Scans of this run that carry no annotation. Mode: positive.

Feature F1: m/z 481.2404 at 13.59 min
479.3427:21 479.2577:79 479.2198:100 441.3173:23 440.3260:25 423.1927:28 413.1771:22 392.2188:29 311.1061:24 295.0721:23 279.1024:25 267.1220:26 253.1055:29 251.0660:46 235.1270:23 210.0885:24 208.9963:25 181.0826:27 165.0522:34 163.0721:30 123.0412:35 107.0839:25

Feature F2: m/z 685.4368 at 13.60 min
685.4334:100 683.6428:15 683.5532:14 683.4384:12 683.4005:9 683.3268:11 560.4628:10 426.8036:9 369.1738:12 347.2559:12 343.1727:9 339.1953:11 331.2563:17 330.8445:9 295.1373:9 267.1231:10 235.1266:12 226.2237:8 209.0750:12 197.0793:14 181.0791:10 165.0499:8

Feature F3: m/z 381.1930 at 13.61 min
381.1881:95 379.1997:34 379.1759:45 314.1457:15 313.1412:100 293.1323:13 269.1306:12 259.1028:15 257.0809:16 253.1071:16 251.1219:16 242.0556:11 226.0800:11 221.0787:23 215.0660:13 205.0818:12 201.0597:14 179.0724:17 177.0885:23 163.0705:14 160.0476:14 137.0562:15

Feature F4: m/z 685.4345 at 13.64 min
685.4313:100 683.5264:39 683.3765:21 682.6382:14 641.0094:10 623.5826:11 599.9545:11 485.3943:10 412.1996:12 383.1686:10 331.2609:25 311.1395:16 309.1599:9 251.9919:12 239.0941:13 193.2090:11 181.0827:16 179.1439:22 179.1044:24 150.0761:10 111.0053:11 95.0835:11

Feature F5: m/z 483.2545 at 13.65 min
483.2591:100 481.2759:59 481.2399:54 444.3355:21 353.2020:21 351.1772:18 312.1553:18 295.1150:25 253.1035:38 252.1692:18 237.1076:36 235.1302:20 226.0465:21 221.1165:25 214.0475:20 197.1193:18 193.0802:18 181.0837:46 180.1062:30 179.0677:29 164.0756:31 123.0432:81

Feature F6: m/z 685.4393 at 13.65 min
685.4305:100 683.5759:16 683.5150:34 683.4285:10 683.3431:14 683.3061:18 682.3687:11 682.3355:15 561.4730:21 513.0245:11 481.2574:10 365.1867:11 349.1375:10 332.2661:17 331.2634:33 317.2035:10 279.1217:12 253.1030:12 249.2639:11 245.2511:10 197.0852:12 123.0398:11

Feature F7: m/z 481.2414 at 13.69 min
481.2474:100 479.2791:75 479.2280:44 478.3180:26 401.9651:23 392.2210:25 351.1808:28 349.2215:24 337.1751:25 295.1477:43 293.1683:29 267.1148:39 251.0688:49 237.1149:38 209.0768:24 181.0838:66 177.0879:22 176.0829:22 143.0823:26 137.0469:22 123.0418:88 81.0302:42

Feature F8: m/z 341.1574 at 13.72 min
341.1573:100 339.3463:40 339.2234:17 339.1761:47 339.1464:23 299.0863:16 279.1540:15 279.1254:18 265.1058:15 259.0894:14 253.0689:15 235.0988:22 211.0910:13 209.0814:16 209.0358:17 207.1080:14 206.0667:14 173.0287:17 155.0693:14 98.1067:17 98.0659:14 82.0706:13

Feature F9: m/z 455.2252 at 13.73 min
455.2224:54 453.2501:72 453.2083:60 395.2028:23 383.1609:18 338.1736:19 323.1478:16 267.1283:25 263.1267:20 263.0529:17 253.1327:17 253.1091:24 229.0848:38 223.0940:18 209.0780:26 182.0892:18 179.0707:29 138.0602:17 137.0564:100 128.0773:17 123.0412:62 108.0471:20

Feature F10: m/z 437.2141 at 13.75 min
437.2133:100 435.3126:61 435.2106:56 392.2157:16 377.1866:28 369.1237:20 363.1395:14 320.2096:19 309.1457:20 291.1507:15 267.1245:28 249.1438:13 241.0997:17 237.1092:21 209.0719:20 207.0493:14 191.1161:13 137.0616:22 125.0221:15 123.0406:54 121.0641:29 80.9484:18

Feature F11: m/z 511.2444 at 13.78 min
509.2714:61 509.1674:16 508.2526:19 489.8164:17 453.8050:17 449.3237:22 435.2868:17 338.1422:14 307.1932:17 306.2264:14 281.0760:100 267.2826:19 251.0672:23 239.1333:17 238.0772:17 237.1138:33 223.0938:17 207.0492:19 163.0741:16 139.0712:17 123.0807:15 123.0416:19

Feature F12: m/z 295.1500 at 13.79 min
295.1509:100 293.2119:6 293.1722:12 293.1337:9 273.3002:5 263.1224:4 248.1659:6 237.1106:18 236.1231:6 226.9525:12 221.1212:4 213.0521:4 195.1020:8 191.1105:5 183.1031:4 179.1044:6 179.0713:8 160.0317:9 138.0572:6 124.0451:6 123.0403:22 90.9767:23

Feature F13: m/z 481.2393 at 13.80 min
481.2387:100 479.3232:22 479.2638:71 479.2171:88 407.2274:20 349.1527:16 345.2460:15 312.1471:20 291.1573:19 277.1402:19 251.0708:42 237.1104:25 226.9565:18 209.0777:37 206.8320:15 193.0806:30 181.0826:17 151.0685:15 137.0560:26 127.1456:16 123.0411:35 82.0363:18

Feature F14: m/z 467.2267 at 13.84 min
467.2330:40 465.3704:16 465.2864:20 465.2417:100 465.1980:23 451.3694:17 424.2865:17 365.0155:14 363.3156:14 293.1144:16 281.1403:19 267.1230:28 259.1348:16 215.1284:18 211.0956:22 209.0756:18 207.1028:16 193.0852:15 181.0871:20 163.0706:17 123.1184:14 123.0487:24

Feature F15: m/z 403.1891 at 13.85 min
403.1945:100 401.2854:33 401.2242:36 401.1805:38 357.0865:17 335.1263:31 334.1212:31 277.1343:18 275.0807:18 271.1128:20 256.2656:22 251.0987:22 223.0925:16 197.0785:26 193.1955:31 183.1016:22 181.0900:17 152.0724:15 143.0855:20 137.0624:17 137.0200:15 123.0421:34

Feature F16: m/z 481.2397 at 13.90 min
481.2426:100 479.2249:57 478.2634:16 355.3233:16 351.1775:17 349.2080:16 319.0304:16 307.1920:23 277.1436:23 253.1004:15 251.0712:33 250.1490:16 243.1231:18 239.0958:15 237.1069:37 225.0849:20 223.0922:37 220.1316:15 181.0794:16 121.0621:25 102.9890:16 102.0715:15

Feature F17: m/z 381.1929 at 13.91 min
379.2445:48 379.1725:82 348.3026:14 314.1507:21 313.1459:100 293.1620:15 271.0920:24 260.1179:14 257.0787:47 255.1228:26 253.1066:15 244.1107:16 219.1378:13 210.0934:23 209.0762:50 203.0676:17 179.1046:21 179.0685:15 158.9637:15 145.0641:13 123.0407:44 121.0530:17

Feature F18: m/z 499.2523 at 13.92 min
499.2575:98 497.3141:53 497.2403:100 438.2224:17 370.8928:21 339.1770:20 320.7922:15 294.1349:15 283.1294:16 267.1217:37 255.1230:41 252.1744:17 223.0990:16 202.0599:17 181.0849:25 177.0889:44 175.0345:20 153.1658:15 135.0810:15 123.0421:33 123.0173:15 122.0333:16

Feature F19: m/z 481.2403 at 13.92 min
479.2357:100 478.3515:48 478.3129:36 419.3254:38 419.2338:34 293.1454:46 277.1486:34 267.1212:47 248.0187:34 237.0741:37 235.1292:48 222.1227:37 221.1139:38 209.1245:33 195.1019:48 181.0838:64 179.1058:68 177.0935:32 170.0900:33 137.0580:47 123.0413:63 85.1016:34

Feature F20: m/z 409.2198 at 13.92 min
409.2181:100 407.2096:40 407.1680:31 394.1349:14 393.2333:15 363.2315:16 334.2454:16 319.1759:14 293.1403:24 281.1372:15 268.2646:18 251.0793:17 223.0949:22 215.0534:13 195.1022:16 165.0912:22 160.9631:15 158.0357:15 155.0665:14 143.0786:15 123.0416:23 82.9437:15

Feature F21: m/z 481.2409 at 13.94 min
479.6776:15 479.2539:100 478.3657:21 441.1060:16 321.1296:16 312.1975:17 312.1154:15 307.1516:15 269.0808:20 267.1155:16 261.0733:15 251.1282:20 251.0761:19 237.1133:56 233.1548:17 195.0974:32 175.0398:18 165.0592:17 149.0555:16 121.1042:16 94.0357:14 83.0082:14

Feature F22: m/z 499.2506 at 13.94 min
499.2567:100 497.2701:55 497.2255:41 496.3221:18 428.8243:16 423.1992:14 371.2013:19 349.2053:14 298.1279:12 295.1747:15 271.0970:12 265.9697:16 264.1264:18 259.0956:19 239.1161:17 235.1262:14 219.0966:18 219.0618:13 193.0799:20 150.1002:12 123.0399:49 97.0979:12

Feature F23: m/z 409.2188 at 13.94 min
409.2220:100 407.2534:24 407.1994:55 349.1591:11 293.1404:19 263.1251:22 253.0994:11 247.1684:9 237.1103:20 223.1378:9 223.0906:16 207.1212:11 197.0844:8 193.0780:10 191.0722:9 181.0840:8 154.0553:10 147.0779:12 137.0952:9 137.0538:10 90.9806:12 83.0850:9

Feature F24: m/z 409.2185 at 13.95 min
409.2186:100 407.2274:54 351.1839:16 350.1866:13 349.1691:14 347.1982:12 345.2408:12 344.0995:15 343.2271:20 339.1354:12 323.1308:12 317.1242:13 277.1416:22 239.0854:13 237.1126:19 222.0861:14 193.0802:22 169.0865:16 123.0431:20 97.0638:14 90.9783:12 80.9481:12

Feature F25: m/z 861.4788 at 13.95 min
861.4750:100 859.4810:12 859.4412:11 858.7465:10 857.6424:10 857.1962:11 745.4791:8 606.2516:10 583.2528:29 535.4713:8 425.2335:10 329.0300:18 323.1947:10 306.8903:9 295.1471:22 285.1322:8 270.9870:13 268.1355:10 245.1563:8 213.0108:8 198.9655:8 188.0370:9

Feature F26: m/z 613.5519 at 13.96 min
613.5549:100 611.5376:15 611.4946:9 611.3246:20 556.4158:7 554.2576:8 529.2852:7 471.2206:8 425.2178:7 417.2094:8 410.2240:8 379.0811:7 369.2041:9 355.0819:10 353.1598:8 303.0795:7 277.1356:10 263.1365:7 255.1190:15 177.1299:8 151.0775:7 123.0379:16

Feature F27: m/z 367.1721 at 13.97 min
365.2370:33 365.1913:26 365.1586:34 365.1226:26 303.1200:20 279.1990:24 265.1422:34 237.1067:87 228.9653:19 211.0968:35 195.0949:24 193.0836:46 181.0795:41 179.1106:30 179.0636:24 137.0569:100 123.0399:65 121.0599:39 116.0743:26 108.0610:19 81.0299:18 80.9484:19

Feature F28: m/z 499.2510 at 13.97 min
497.2373:100 496.2690:13 345.2553:18 311.1819:15 309.1733:23 295.1573:49 279.1276:16 255.1206:13 253.1438:16 253.1016:21 251.1530:15 239.0941:27 237.1097:21 223.0918:20 197.0775:13 194.0936:14 179.1057:17 163.0733:17 153.0568:18 137.0567:45 123.0425:40 121.0605:24

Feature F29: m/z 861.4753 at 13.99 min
861.4775:100 859.5727:6 859.5353:5 859.4618:4 857.6430:5 857.5922:5 606.2432:6 605.2444:9 583.2477:22 582.2817:4 573.5181:4 545.3759:4 397.1837:4 391.2744:4 341.1587:4 329.0246:9 323.1848:5 290.0090:4 270.9807:9 224.9776:4 195.0988:8 123.0357:5

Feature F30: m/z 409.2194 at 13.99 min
409.2187:100 407.2799:15 407.2011:38 369.1366:22 349.1950:23 319.1985:16 317.2541:12 281.1338:13 279.1580:43 278.2144:12 269.0891:12 259.1320:24 237.1054:29 209.0835:17 195.1060:12 181.0846:11 163.0746:23 150.0907:13 123.0794:21 123.0388:36 100.9688:21 96.0527:12

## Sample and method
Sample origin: Citrus sinensis
Mass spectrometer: maXis 4G
Preparation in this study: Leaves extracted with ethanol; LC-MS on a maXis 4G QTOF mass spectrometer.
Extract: ethanol
Material: leaf
Method: maXis 4G LC-MS
Data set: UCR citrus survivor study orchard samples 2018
